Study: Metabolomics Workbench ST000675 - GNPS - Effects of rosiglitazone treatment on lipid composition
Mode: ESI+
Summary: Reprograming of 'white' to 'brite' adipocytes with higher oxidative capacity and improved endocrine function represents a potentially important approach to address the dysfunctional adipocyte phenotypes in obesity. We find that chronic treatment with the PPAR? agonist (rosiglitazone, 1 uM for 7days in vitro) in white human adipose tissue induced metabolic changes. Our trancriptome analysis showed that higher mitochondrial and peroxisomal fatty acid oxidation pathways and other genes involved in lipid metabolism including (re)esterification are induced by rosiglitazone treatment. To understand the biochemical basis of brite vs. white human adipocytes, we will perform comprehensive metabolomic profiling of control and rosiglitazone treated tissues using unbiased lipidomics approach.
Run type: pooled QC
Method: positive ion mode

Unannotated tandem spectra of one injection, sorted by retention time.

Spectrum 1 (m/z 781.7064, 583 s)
Dominant, above 30% of base peak: [781.698]
Intermediate, 10-30%: [493.423 / 580.521]
Minor, below 10%: [59.064 / 467.408 / 480.406 / 481.415 / 482.419 / 495.439 / 505.442 / 506.431 / 507.437 / 508.426 / 508.461 / 510.447 / 521.456 / 522.447 / 523.468 / 524.460 / 527.462 / 536.465 / 538.492 / 542.547 / 547.473 / 549.487 / 551.488 / 551.514 / 563.497 / 564.485 / 564.520 / 577.518 / 578.502 / 578.545 / 579.519 / 579.541 / 746.623]

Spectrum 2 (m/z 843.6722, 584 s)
Dominant, above 30% of base peak: [522.458 / 545.455 / 546.459 / 547.471 / 548.475 / 572.474 / 598.490 / 826.699]
Intermediate, 10-30%: [521.456 / 543.440 / 544.443 / 549.487 / 550.489 / 569.456 / 570.459 / 571.470 / 574.489 / 576.506 / 597.487 / 599.502 / 600.506 / 602.522 / 626.520 / 808.687]
Minor, below 10%: [261.221 / 285.241 / 311.259 / 337.273 / 495.440 / 496.443 / 520.443 / 573.486 / 575.505 / 601.516 / 625.519 / 825.691]

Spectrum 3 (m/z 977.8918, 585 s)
Dominant, above 30% of base peak: [977.891]
Intermediate, 10-30%: [100.115 / 102.130 / 942.840]
Minor, below 10%: [74.099 / 83.087 / 88.118 / 101.107 / 103.131 / 576.496 / 578.514 / 601.517 / 603.504 / 659.577 / 793.708 / 900.780 / 926.805 / 960.843]

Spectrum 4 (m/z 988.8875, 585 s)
Dominant, above 30% of base peak: [988.881]
Intermediate, 10-30%: [88.113]
Minor, below 10%: [197.129 / 214.161 / 521.470 / 547.487 / 577.534 / 599.486 / 601.516 / 605.540 / 615.494 / 659.592 / 659.619 / 671.590 / 689.456 / 689.479 / 792.722 / 853.743 / 935.814 / 937.813 / 953.826 / 970.843 / 971.826]

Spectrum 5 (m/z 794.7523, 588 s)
Dominant, above 30% of base peak: [494.428 / 495.435 / 496.444 / 497.447 / 520.444 / 521.448 / 522.459 / 523.462 / 548.475 / 549.479 / 576.506 / 577.510]
Intermediate, 10-30%: [493.423 / 519.440 / 547.472 / 550.491 / 551.494 / 575.502 / 578.523 / 579.524 / 605.540]
Minor, below 10%: [263.237 / 264.240 / 492.413 / 604.536 / 777.685]

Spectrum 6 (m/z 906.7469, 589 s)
Dominant, above 30% of base peak: [561.486 / 577.517 / 587.503 / 591.538 / 605.519 / 607.526 / 619.531 / 633.541 / 824.681 / 889.736]
Intermediate, 10-30%: [559.481 / 573.486 / 575.498 / 585.487 / 593.545 / 599.497 / 605.552 / 606.556 / 609.489 / 621.486 / 647.502 / 888.813 / 889.786]
Minor, below 10%: [102.129 / 299.255 / 335.260 / 589.472 / 593.512 / 601.507 / 604.537 / 611.494 / 621.537 / 623.488 / 823.688 / 853.704 / 853.739]

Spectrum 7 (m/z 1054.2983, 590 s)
Dominant, above 30% of base peak: [1054.297]
Intermediate, 10-30%: [355.069 / 503.102]
Minor, below 10%: [147.064 / 184.071 / 207.040 / 221.082 / 281.054 / 295.105 / 341.008 / 415.039 / 415.057 / 429.088 / 577.136 / 993.806 / 1037.294]

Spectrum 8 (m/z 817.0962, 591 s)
Dominant, above 30% of base peak: [519.441 / 521.452 / 523.460 / 534.525 / 545.440 / 545.472 / 573.501 / 575.514 / 577.509 / 599.501 / 601.514 / 799.677]
Intermediate, 10-30%: [268.255 / 517.429 / 521.471 / 534.554 / 547.487 / 549.485 / 551.516 / 571.451 / 573.469 / 578.545 / 799.758 / 801.699]
Minor, below 10%: [233.188 / 266.253 / 269.225 / 313.280 / 560.531 / 575.495 / 603.511 / 799.664]

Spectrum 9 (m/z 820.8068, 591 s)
Dominant, above 30% of base peak: [520.446 / 521.452 / 522.461 / 523.465 / 546.461 / 547.466 / 548.477 / 549.480 / 574.493 / 575.497 / 577.511 / 602.524 / 603.527 / 803.706]
Intermediate, 10-30%: [519.442 / 524.476 / 525.480 / 545.458 / 573.489 / 576.508 / 601.521 / 785.692]
Minor, below 10%: [263.237 / 264.242 / 550.492 / 551.496 / 604.539 / 605.541 / 818.109]

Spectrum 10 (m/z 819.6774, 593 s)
Dominant, above 30% of base peak: [519.441 / 520.444 / 521.456 / 522.460 / 523.472 / 524.475 / 545.457 / 546.460 / 548.475 / 573.487 / 574.491 / 576.507 / 602.523 / 802.699]
Intermediate, 10-30%: [547.473 / 550.491 / 575.502 / 601.519 / 604.537 / 784.686]
Minor, below 10%: [261.222 / 262.226 / 263.237 / 313.274 / 518.427 / 549.486 / 577.522 / 578.523 / 603.529]

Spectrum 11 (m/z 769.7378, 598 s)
Dominant, above 30% of base peak: [495.441 / 496.444 / 523.473 / 524.476 / 552.507]
Intermediate, 10-30%: [551.503]
Minor, below 10%: [467.408 / 468.413]

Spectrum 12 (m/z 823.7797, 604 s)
Dominant, above 30% of base peak: [523.464 / 524.472 / 525.478 / 526.480 / 548.475 / 549.478 / 550.483 / 551.493 / 577.508 / 578.513]
Intermediate, 10-30%: [522.460 / 547.471 / 552.496 / 576.505 / 579.524 / 580.529 / 606.547]
Minor, below 10%: [521.452 / 575.504 / 604.535 / 605.541 / 806.722]

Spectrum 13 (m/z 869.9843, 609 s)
Dominant, above 30% of base peak: [574.496 / 596.581 / 613.493]

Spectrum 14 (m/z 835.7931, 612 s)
Dominant, above 30% of base peak: [536.475 / 537.487 / 538.490 / 561.487 / 562.491 / 564.506 / 575.503 / 576.506]
Intermediate, 10-30%: [535.470 / 548.476 / 549.488 / 550.491 / 563.503 / 578.521 / 590.521]
Minor, below 10%: [263.236 / 547.471 / 577.519 / 589.519 / 604.537 / 818.730]

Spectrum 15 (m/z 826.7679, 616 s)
Dominant, above 30% of base peak: [826.764]
Intermediate, 10-30%: [525.485 / 526.483 / 551.503 / 552.498 / 553.508 / 580.530 / 581.533]
Minor, below 10%: [266.251 / 267.261 / 523.468 / 524.451 / 524.476 / 527.483 / 549.493 / 550.486 / 551.477 / 554.516 / 555.488 / 555.515 / 577.521 / 578.526 / 579.524 / 579.564 / 609.562]

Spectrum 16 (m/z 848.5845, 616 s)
Dominant, above 30% of base peak: [549.487 / 551.504 / 575.502 / 577.518 / 603.535]
Minor, below 10%: [547.472 / 831.742]

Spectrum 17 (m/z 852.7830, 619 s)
Dominant, above 30% of base peak: [852.781]
Intermediate, 10-30%: [552.501 / 553.505 / 577.507 / 578.513 / 579.517]
Minor, below 10%: [548.478 / 549.492 / 550.494 / 551.493 / 554.513 / 555.515 / 576.504 / 580.533 / 581.527 / 604.531 / 605.549 / 606.545 / 607.553 / 834.745 / 835.754]

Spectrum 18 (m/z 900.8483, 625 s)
Dominant, above 30% of base peak: [599.501 / 601.515 / 603.530 / 883.771]
Intermediate, 10-30%: [577.517 / 605.545 / 627.532 / 865.763]
Minor, below 10%: [263.237 / 265.252 / 339.289 / 575.502 / 897.915]

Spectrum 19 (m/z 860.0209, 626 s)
Dominant, above 30% of base peak: [561.525 / 562.528 / 587.545 / 588.543 / 600.508 / 601.508 / 602.512 / 842.762]
Intermediate, 10-30%: [573.483 / 574.490 / 575.500 / 577.513 / 587.525 / 603.534]
Minor, below 10%: [559.504 / 574.515 / 576.504 / 579.529 / 586.593 / 588.596 / 599.496 / 616.569 / 824.775 / 842.802 / 842.838 / 857.041]

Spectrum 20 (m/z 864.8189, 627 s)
Dominant, above 30% of base peak: [563.502 / 564.507 / 565.510 / 566.523 / 567.524 / 576.506 / 577.512 / 578.521 / 579.525 / 590.522 / 591.526 / 604.538 / 605.543]
Intermediate, 10-30%: [575.502 / 589.518 / 593.539]
Minor, below 10%: [549.485 / 550.490 / 551.494 / 561.485 / 562.489 / 592.538 / 603.533 / 619.559 / 847.767]

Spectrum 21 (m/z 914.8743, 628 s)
Dominant, above 30% of base peak: [601.518 / 615.534 / 617.550]
Intermediate, 10-30%: [603.533 / 897.790]
Minor, below 10%: [587.503 / 589.517 / 591.532 / 599.505 / 627.535 / 629.549 / 879.777]

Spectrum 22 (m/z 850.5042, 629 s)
Dominant, above 30% of base peak: [551.504 / 577.518]
Minor, below 10%: [549.487 / 605.552]

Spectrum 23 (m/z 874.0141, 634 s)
Dominant, above 30% of base peak: [574.490 / 575.505 / 576.507 / 599.501 / 600.503 / 856.748]
Intermediate, 10-30%: [573.490 / 577.523 / 591.538 / 601.519 / 602.520]
Minor, below 10%: [263.235 / 578.527 / 603.515 / 603.536 / 604.545]

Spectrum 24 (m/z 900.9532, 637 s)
Dominant, above 30% of base peak: [601.519 / 603.534]
Intermediate, 10-30%: [883.774]
Minor, below 10%: [599.502]

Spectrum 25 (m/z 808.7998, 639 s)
Dominant, above 30% of base peak: [509.492 / 535.508 / 537.525 / 549.488 / 563.540]
Intermediate, 10-30%: [565.551 / 791.748]
Minor, below 10%: [521.454 / 523.472 / 591.570]

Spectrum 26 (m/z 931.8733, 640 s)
Dominant, above 30% of base peak: [601.515 / 602.520 / 603.529 / 604.536 / 629.547 / 630.551 / 631.560 / 632.565 / 633.573 / 634.582 / 914.815]
Intermediate, 10-30%: [605.544 / 606.549 / 607.558 / 608.563 / 628.537 / 658.578]
Minor, below 10%: [59.064 / 88.113 / 578.520 / 579.531 / 580.533 / 581.541 / 582.546 / 600.506 / 635.591 / 636.600 / 656.562 / 657.575 / 896.806 / 928.848]

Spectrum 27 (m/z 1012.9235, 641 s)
Dominant, above 30% of base peak: [1012.919]
Intermediate, 10-30%: [102.129]
Minor, below 10%: [74.099 / 88.114 / 100.117 / 116.147 / 603.515 / 603.535 / 617.541 / 729.680 / 730.698 / 758.736]

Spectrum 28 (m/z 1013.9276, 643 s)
Dominant, above 30% of base peak: [1013.921]
Intermediate, 10-30%: [605.550]
Minor, below 10%: [606.542 / 631.564]

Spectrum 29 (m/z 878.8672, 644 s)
Dominant, above 30% of base peak: [577.516 / 579.531 / 605.547]
Minor, below 10%: [265.253 / 549.487 / 551.504 / 607.561 / 633.582 / 861.790]

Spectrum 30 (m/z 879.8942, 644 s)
Dominant, above 30% of base peak: [577.517 / 578.520 / 579.532 / 580.535 / 605.548 / 606.552]
Minor, below 10%: [550.491 / 552.506 / 608.568 / 862.791]

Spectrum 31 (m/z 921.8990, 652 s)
Dominant, above 30% of base peak: [605.541 / 606.548 / 619.559 / 620.566 / 621.573 / 622.577]
Intermediate, 10-30%: [591.529 / 592.533 / 593.540 / 604.537 / 607.557 / 608.562 / 618.554 / 633.570 / 634.578]
Minor, below 10%: [102.128 / 577.512 / 578.516 / 579.527 / 594.543 / 603.536 / 623.587 / 624.590 / 632.570 / 635.591 / 636.583 / 646.582 / 647.587 / 648.595 / 904.828]

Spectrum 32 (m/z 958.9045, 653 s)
Dominant, above 30% of base peak: [600.507 / 601.510 / 657.576 / 658.585 / 659.593 / 660.600 / 661.606 / 941.845]
Intermediate, 10-30%: [599.503 / 602.520 / 603.526 / 606.553 / 607.555 / 628.536 / 629.544 / 630.551 / 631.557 / 633.574 / 635.589 / 656.571 / 662.617 / 663.619 / 923.833]
Minor, below 10%: [88.113 / 575.498 / 604.536 / 605.543 / 608.571 / 609.573 / 632.573 / 634.586 / 655.564 / 684.602 / 685.606 / 687.625 / 857.738]

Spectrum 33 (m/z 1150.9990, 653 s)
Dominant, above 30% of base peak: [1150.988]
Intermediate, 10-30%: [851.710 / 853.723]
Minor, below 10%: [233.186 / 259.209 / 261.219 / 313.267 / 549.485 / 551.507 / 569.451 / 571.472 / 573.490 / 575.506 / 577.508 / 577.529 / 595.457 / 595.480 / 597.483 / 599.496 / 601.515 / 603.515 / 603.543 / 615.520 / 625.497 / 722.619 / 829.702 / 835.687 / 855.737 / 855.779 / 877.711 / 877.736 / 879.743 / 879.779 / 905.751 / 1133.951 / 1134.015]

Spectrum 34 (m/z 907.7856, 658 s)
Dominant, above 30% of base peak: [578.523 / 605.550 / 606.553 / 607.565 / 608.568 / 634.585]
Intermediate, 10-30%: [577.519 / 633.581]
Minor, below 10%: [579.535 / 580.537 / 890.825]

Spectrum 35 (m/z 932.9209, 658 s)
Dominant, above 30% of base peak: [603.533 / 605.548 / 631.564 / 633.579 / 659.596]
Intermediate, 10-30%: [577.519 / 915.837]
Minor, below 10%: [265.253 / 575.504 / 635.603 / 661.614 / 929.874]

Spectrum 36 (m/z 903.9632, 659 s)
Dominant, above 30% of base peak: [603.535 / 604.539]
Intermediate, 10-30%: [602.521 / 606.554]
Minor, below 10%: [601.520 / 605.550 / 886.791]

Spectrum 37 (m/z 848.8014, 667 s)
Dominant, above 30% of base peak: [549.488 / 575.504 / 577.519]
Intermediate, 10-30%: [551.504 / 603.534]
Minor, below 10%: [831.745]

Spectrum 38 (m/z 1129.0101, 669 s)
Dominant, above 30% of base peak: [855.743 / 1129.010]
Intermediate, 10-30%: [573.488 / 575.500 / 577.518 / 599.505]
Minor, below 10%: [261.221 / 547.471 / 549.487 / 551.504 / 601.517 / 603.534 / 829.726 / 837.734 / 857.762 / 883.773]

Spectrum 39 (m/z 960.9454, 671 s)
Dominant, above 30% of base peak: [577.520 / 603.534 / 633.582 / 659.597 / 661.611 / 687.628]
Intermediate, 10-30%: [605.550 / 631.566]
Minor, below 10%: [689.645 / 943.870]

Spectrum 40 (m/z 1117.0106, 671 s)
Dominant, above 30% of base peak: [1117.014]
Intermediate, 10-30%: [563.504 / 577.521 / 603.532 / 605.556 / 661.614 / 843.740]
Minor, below 10%: [535.472 / 537.485 / 549.480 / 561.483 / 561.503 / 565.500 / 573.494 / 573.508 / 575.487 / 575.506 / 587.501 / 591.517 / 591.544 / 601.515 / 615.522 / 631.575 / 633.551 / 633.584 / 659.598 / 687.605 / 687.636 / 689.632 / 825.707 / 825.733 / 829.715 / 843.705 / 843.770 / 857.771 / 960.912]
